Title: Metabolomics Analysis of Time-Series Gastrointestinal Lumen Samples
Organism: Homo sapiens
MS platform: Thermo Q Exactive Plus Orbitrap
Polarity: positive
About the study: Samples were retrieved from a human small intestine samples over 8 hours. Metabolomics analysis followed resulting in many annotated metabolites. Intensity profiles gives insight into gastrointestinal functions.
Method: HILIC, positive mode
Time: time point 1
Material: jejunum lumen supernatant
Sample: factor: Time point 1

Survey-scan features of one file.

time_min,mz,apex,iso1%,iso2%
6.34,331.114,2.2e5,-,-
6.34,279.171,1.7e5,-,-
6.34,384.773,1.6e5,-,-
6.34,376.172,1.5e5,-,-
6.34,83.061,1.9e6,-,-
6.34,111.092,1.0e6,-,-
6.34,214.071,3.1e5,-,-
6.35,214.150,4.4e5,-,-
6.35,96.076,3.2e5,-,-
6.36,141.087,2.0e6,4,-
6.36,139.084,8.4e5,-,-
6.36,214.034,7.2e5,-,-
6.36,97.084,3.9e5,-,-
6.36,243.183,3.4e5,-,-
6.36,137.071,1.9e5,-,-
6.36,214.062,1.6e5,-,-
6.36,95.068,1.5e5,-,-
6.36,140.549,1.4e5,-,-
6.36,214.148,6.4e5,-,-
6.36,318.182,1.5e5,-,-
6.37,118.086,1.3e6,-,-
6.37,214.030,6.0e5,-,-
6.37,139.634,1.7e5,-,-
6.39,113.108,6.5e5,-,-
6.39,142.097,2.2e5,-,-
6.39,214.144,2.9e5,-,-
6.39,445.303,2.3e5,-,-
6.40,447.261,8.8e5,22,-
6.40,60.045,6.5e5,-,-
6.40,469.243,1.6e5,-,-
6.41,243.183,2.0e5,-,-
6.41,166.087,9.4e5,12,-
6.41,394.234,2.4e5,14,-
6.42,88.112,7.8e5,-,-
6.42,179.118,1.3e5,-,-
6.43,60.056,2.0e5,-,-
6.43,77.039,2.0e6,-,-
6.44,83.061,1.6e6,-,-
6.44,80.948,3.1e5,-,-
6.44,113.108,6.9e5,-,-
